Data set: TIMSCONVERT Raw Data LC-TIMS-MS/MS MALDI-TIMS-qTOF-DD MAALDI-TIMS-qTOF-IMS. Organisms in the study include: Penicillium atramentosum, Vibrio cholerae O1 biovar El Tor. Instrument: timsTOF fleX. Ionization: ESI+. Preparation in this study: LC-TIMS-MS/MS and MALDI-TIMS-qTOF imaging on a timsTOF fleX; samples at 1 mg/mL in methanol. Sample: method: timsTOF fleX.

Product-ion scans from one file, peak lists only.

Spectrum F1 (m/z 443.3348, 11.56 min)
mz 131.087 intensity 105
mz 136.921 intensity 114
mz 218.086 intensity 162
mz 253.149 intensity 110
mz 299.159 intensity 105
mz 315.186 intensity 82
mz 316.182 intensity 91
mz 344.343 intensity 80
mz 348.319 intensity 93
mz 354.138 intensity 80
mz 357.244 intensity 81
mz 361.176 intensity 149
mz 361.179 intensity 96
mz 382.341 intensity 77
mz 385.180 intensity 104
mz 427.301 intensity 97
mz 427.304 intensity 185
mz 427.314 intensity 130
mz 443.330 intensity 145
mz 443.334 intensity 226
mz 443.337 intensity 999
mz 443.340 intensity 848

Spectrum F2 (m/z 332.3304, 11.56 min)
mz 95.087 intensity 168
mz 103.070 intensity 160
mz 119.088 intensity 376
mz 240.270 intensity 44
mz 240.273 intensity 137
mz 332.330 intensity 623
mz 332.333 intensity 999

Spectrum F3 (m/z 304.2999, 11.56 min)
mz 212.240 intensity 117
mz 212.242 intensity 122
mz 213.243 intensity 49
mz 304.301 intensity 882
mz 304.303 intensity 999

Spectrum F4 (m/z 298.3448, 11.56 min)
mz 186.226 intensity 104
mz 187.226 intensity 117
mz 256.266 intensity 114
mz 298.348 intensity 999

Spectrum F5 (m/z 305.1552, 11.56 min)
mz 101.953 intensity 315
mz 117.954 intensity 44
mz 122.975 intensity 267
mz 156.894 intensity 291
mz 184.887 intensity 178
mz 195.930 intensity 105
mz 206.796 intensity 198
mz 225.915 intensity 259
mz 245.828 intensity 210
mz 246.009 intensity 194
mz 305.156 intensity 999
mz 305.159 intensity 251

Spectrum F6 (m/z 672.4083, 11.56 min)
mz 101.061 intensity 518
mz 105.070 intensity 444
mz 121.064 intensity 418
mz 133.091 intensity 529
mz 147.103 intensity 497
mz 259.153 intensity 619
mz 275.939 intensity 507
mz 322.202 intensity 449
mz 369.743 intensity 513
mz 392.743 intensity 439
mz 433.273 intensity 629
mz 433.276 intensity 677
mz 460.035 intensity 592
mz 471.456 intensity 587
mz 475.034 intensity 470
mz 493.320 intensity 418
mz 515.103 intensity 449
mz 577.342 intensity 915
mz 666.234 intensity 523
mz 670.663 intensity 560
mz 672.403 intensity 999
mz 672.407 intensity 423

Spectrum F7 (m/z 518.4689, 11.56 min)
mz 97.102 intensity 416
mz 231.072 intensity 439
mz 236.076 intensity 139
mz 321.329 intensity 389
mz 354.343 intensity 55
mz 355.326 intensity 427
mz 397.134 intensity 61
mz 403.241 intensity 228
mz 423.858 intensity 55
mz 437.127 intensity 67
mz 441.160 intensity 539
mz 480.201 intensity 139
mz 483.208 intensity 55
mz 483.257 intensity 355
mz 484.070 intensity 117
mz 518.461 intensity 139
mz 518.469 intensity 999
mz 518.472 intensity 888

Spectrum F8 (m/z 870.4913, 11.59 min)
mz 105.074 intensity 686
mz 130.027 intensity 852
mz 177.115 intensity 999
mz 190.021 intensity 822
mz 361.242 intensity 901
mz 601.209 intensity 421
mz 709.410 intensity 519
mz 712.962 intensity 362
mz 835.400 intensity 392
mz 847.608 intensity 353
mz 848.551 intensity 421
mz 849.527 intensity 480
mz 864.521 intensity 402
mz 864.544 intensity 431
mz 865.515 intensity 441
mz 865.524 intensity 304
mz 867.469 intensity 451
mz 870.483 intensity 725
mz 870.487 intensity 911
mz 870.492 intensity 441
mz 870.497 intensity 372
mz 870.502 intensity 372

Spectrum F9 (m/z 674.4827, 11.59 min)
mz 95.087 intensity 355
mz 171.105 intensity 422
mz 227.127 intensity 734
mz 227.132 intensity 347
mz 383.213 intensity 434
mz 384.209 intensity 361
mz 397.222 intensity 519
mz 398.224 intensity 320
mz 483.375 intensity 460
mz 483.378 intensity 516
mz 484.365 intensity 312
mz 484.372 intensity 999
mz 484.376 intensity 545
mz 484.379 intensity 347
mz 485.371 intensity 352
mz 639.449 intensity 760
mz 653.459 intensity 478
mz 654.458 intensity 323
mz 654.462 intensity 315
mz 654.474 intensity 381
mz 672.530 intensity 399
mz 674.482 intensity 498

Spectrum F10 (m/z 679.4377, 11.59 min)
mz 95.085 intensity 116
mz 147.082 intensity 225
mz 147.117 intensity 170
mz 161.076 intensity 118
mz 165.094 intensity 131
mz 176.167 intensity 126
mz 215.135 intensity 141
mz 357.232 intensity 86
mz 423.211 intensity 185
mz 550.394 intensity 121
mz 581.012 intensity 106
mz 645.305 intensity 81
mz 645.321 intensity 106
mz 663.459 intensity 86
mz 677.416 intensity 109
mz 677.428 intensity 363
mz 677.486 intensity 158
mz 677.490 intensity 155
mz 679.433 intensity 318
mz 679.437 intensity 999
mz 679.441 intensity 789
mz 679.445 intensity 318

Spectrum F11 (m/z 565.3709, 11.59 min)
mz 98.089 intensity 54
mz 109.101 intensity 43
mz 116.987 intensity 22
mz 125.096 intensity 22
mz 125.102 intensity 65
mz 251.152 intensity 54
mz 355.278 intensity 7
mz 371.231 intensity 37
mz 385.176 intensity 63
mz 421.340 intensity 66
mz 477.321 intensity 34
mz 509.384 intensity 8
mz 515.397 intensity 45
mz 518.372 intensity 58
mz 529.461 intensity 58
mz 531.390 intensity 44
mz 563.386 intensity 7
mz 563.394 intensity 36
mz 563.416 intensity 17
mz 563.454 intensity 59
mz 565.369 intensity 999
mz 565.372 intensity 687

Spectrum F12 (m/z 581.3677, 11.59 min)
mz 105.070 intensity 307
mz 163.080 intensity 224
mz 163.090 intensity 250
mz 178.132 intensity 177
mz 200.243 intensity 133
mz 340.250 intensity 186
mz 355.216 intensity 259
mz 403.149 intensity 203
mz 426.142 intensity 165
mz 433.336 intensity 133
mz 476.179 intensity 197
mz 501.387 intensity 174
mz 502.049 intensity 156
mz 540.070 intensity 156
mz 564.403 intensity 133
mz 567.339 intensity 171
mz 570.456 intensity 147
mz 576.435 intensity 177
mz 581.359 intensity 245
mz 581.363 intensity 766
mz 581.367 intensity 999
mz 581.370 intensity 377

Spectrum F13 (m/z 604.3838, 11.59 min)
mz 121.066 intensity 269
mz 121.068 intensity 310
mz 177.127 intensity 347
mz 177.129 intensity 131
mz 177.132 intensity 815
mz 189.092 intensity 133
mz 207.101 intensity 139
mz 207.103 intensity 130
mz 207.105 intensity 294
mz 219.140 intensity 128
mz 263.162 intensity 145
mz 263.165 intensity 190
mz 263.168 intensity 571
mz 397.231 intensity 124
mz 475.241 intensity 141
mz 531.299 intensity 147
mz 531.307 intensity 122
mz 532.301 intensity 161
mz 586.292 intensity 131
mz 604.383 intensity 324
mz 604.387 intensity 999
mz 604.391 intensity 459

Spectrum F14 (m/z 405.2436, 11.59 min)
mz 102.049 intensity 47
mz 103.055 intensity 60
mz 104.059 intensity 57
mz 105.074 intensity 65
mz 108.083 intensity 118
mz 119.085 intensity 195
mz 119.087 intensity 112
mz 119.088 intensity 104
mz 119.090 intensity 87
mz 129.071 intensity 44
mz 168.095 intensity 46
mz 196.114 intensity 321
mz 197.122 intensity 50
mz 329.209 intensity 69
mz 390.220 intensity 72
mz 390.223 intensity 437
mz 390.226 intensity 198
mz 391.226 intensity 59
mz 391.229 intensity 95
mz 392.230 intensity 61
mz 405.246 intensity 999
mz 405.249 intensity 778

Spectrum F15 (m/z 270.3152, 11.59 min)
mz 186.224 intensity 18
mz 186.226 intensity 10
mz 270.317 intensity 249
mz 270.319 intensity 999

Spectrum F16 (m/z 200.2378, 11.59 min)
mz 114.126 intensity 5
mz 114.128 intensity 6
mz 116.144 intensity 71
mz 116.146 intensity 47
mz 200.238 intensity 475
mz 200.241 intensity 999

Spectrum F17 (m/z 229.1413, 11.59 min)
mz 105.070 intensity 155
mz 142.091 intensity 260
mz 211.058 intensity 260
mz 229.140 intensity 482
mz 229.142 intensity 999

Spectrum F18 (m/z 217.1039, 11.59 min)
mz 133.929 intensity 66
mz 133.932 intensity 86
mz 134.929 intensity 74
mz 194.026 intensity 135
mz 217.105 intensity 398
mz 217.107 intensity 999

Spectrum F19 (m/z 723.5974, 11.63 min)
mz 310.284 intensity 61
mz 375.197 intensity 70
mz 705.446 intensity 11
mz 723.605 intensity 999

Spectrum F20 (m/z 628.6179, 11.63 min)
mz 308.294 intensity 49
mz 322.329 intensity 39
mz 496.452 intensity 20
mz 524.484 intensity 47
mz 531.405 intensity 54
mz 574.570 intensity 23
mz 626.564 intensity 29
mz 626.603 intensity 58
mz 626.607 intensity 26
mz 628.610 intensity 487
mz 628.614 intensity 999
mz 628.618 intensity 822
mz 628.622 intensity 368
mz 628.626 intensity 185

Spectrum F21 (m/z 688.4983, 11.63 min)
mz 109.103 intensity 507
mz 125.096 intensity 380
mz 125.098 intensity 983
mz 125.100 intensity 423
mz 171.103 intensity 364
mz 227.130 intensity 654
mz 227.132 intensity 314
mz 397.222 intensity 557
mz 397.228 intensity 535
mz 483.364 intensity 308
mz 483.368 intensity 999
mz 483.371 intensity 996
mz 483.378 intensity 299
mz 653.459 intensity 541
mz 653.464 intensity 604
mz 653.468 intensity 507
mz 654.462 intensity 401
mz 654.466 intensity 358
mz 654.470 intensity 383
mz 671.482 intensity 305
mz 688.496 intensity 588
mz 688.508 intensity 292

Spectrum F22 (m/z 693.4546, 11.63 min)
mz 97.102 intensity 106
mz 109.101 intensity 70
mz 123.082 intensity 109
mz 125.102 intensity 88
mz 125.135 intensity 77
mz 137.133 intensity 64
mz 211.098 intensity 81
mz 211.114 intensity 100
mz 611.478 intensity 35
mz 691.431 intensity 78
mz 691.435 intensity 60
mz 691.443 intensity 36
mz 691.447 intensity 144
mz 693.451 intensity 471
mz 693.456 intensity 602
mz 693.460 intensity 999
mz 693.464 intensity 251

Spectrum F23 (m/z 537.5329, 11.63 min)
mz 95.090 intensity 120
mz 189.112 intensity 94
mz 227.132 intensity 173
mz 245.145 intensity 163
mz 255.255 intensity 149
mz 281.296 intensity 159
mz 281.304 intensity 261
mz 282.281 intensity 304
mz 282.302 intensity 98
mz 299.310 intensity 240
mz 299.353 intensity 53
mz 300.311 intensity 279
mz 300.355 intensity 137
mz 312.258 intensity 45
mz 537.535 intensity 999

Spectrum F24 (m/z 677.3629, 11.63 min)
mz 102.069 intensity 417
mz 124.082 intensity 378
mz 124.084 intensity 359
mz 133.087 intensity 332
mz 281.848 intensity 413
mz 302.190 intensity 556
mz 319.888 intensity 382
mz 354.254 intensity 324
mz 380.754 intensity 374
mz 445.269 intensity 424
mz 468.544 intensity 370
mz 487.309 intensity 340
mz 500.835 intensity 436
mz 537.326 intensity 336
mz 599.014 intensity 520
mz 674.683 intensity 390
mz 675.151 intensity 448
mz 675.349 intensity 764
mz 675.636 intensity 393
mz 677.362 intensity 853
mz 677.366 intensity 999
mz 677.371 intensity 351

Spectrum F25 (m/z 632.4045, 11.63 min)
mz 97.066 intensity 907
mz 233.079 intensity 683
mz 429.135 intensity 618
mz 439.241 intensity 171
mz 454.146 intensity 434
mz 473.070 intensity 131
mz 531.303 intensity 486
mz 535.069 intensity 999
mz 540.455 intensity 894
mz 551.162 intensity 355
mz 575.260 intensity 644
mz 599.393 intensity 854
mz 603.168 intensity 539
mz 617.283 intensity 618
mz 630.486 intensity 880
mz 632.412 intensity 973

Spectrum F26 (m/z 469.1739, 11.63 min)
mz 133.087 intensity 217
mz 136.121 intensity 328
mz 145.126 intensity 203
mz 163.078 intensity 304
mz 309.194 intensity 136
mz 370.133 intensity 206
mz 389.128 intensity 300
mz 407.310 intensity 171
mz 408.242 intensity 220
mz 411.178 intensity 189
mz 411.210 intensity 450
mz 411.213 intensity 999
mz 411.217 intensity 548
mz 411.220 intensity 440
mz 411.223 intensity 520
mz 411.999 intensity 35
mz 412.224 intensity 384
mz 451.322 intensity 238
mz 453.352 intensity 157
mz 469.170 intensity 353

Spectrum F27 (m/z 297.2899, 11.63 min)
mz 111.119 intensity 507
mz 113.060 intensity 392
mz 130.161 intensity 377
mz 186.226 intensity 507
mz 227.220 intensity 645
mz 255.288 intensity 500
mz 256.264 intensity 999
mz 256.266 intensity 722
mz 258.269 intensity 85
mz 297.290 intensity 476
mz 297.293 intensity 676

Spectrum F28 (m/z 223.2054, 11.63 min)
mz 95.051 intensity 536
mz 97.066 intensity 400
mz 105.069 intensity 680
mz 109.063 intensity 384
mz 122.061 intensity 88
mz 125.098 intensity 999
mz 223.208 intensity 744

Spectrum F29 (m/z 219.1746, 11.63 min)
mz 95.051 intensity 585
mz 105.070 intensity 370
mz 105.072 intensity 342
mz 105.078 intensity 263
mz 106.075 intensity 406
mz 117.071 intensity 330
mz 118.070 intensity 139
mz 118.083 intensity 187
mz 119.088 intensity 267
mz 128.062 intensity 346
mz 130.072 intensity 295
mz 156.097 intensity 267
mz 158.106 intensity 52
mz 159.111 intensity 179
mz 163.114 intensity 334
mz 177.127 intensity 163
mz 203.179 intensity 44
mz 219.173 intensity 422
mz 219.175 intensity 836
mz 219.177 intensity 999

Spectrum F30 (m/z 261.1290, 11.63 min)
mz 261.131 intensity 691
mz 261.133 intensity 999
mz 261.136 intensity 369
mz 261.139 intensity 209
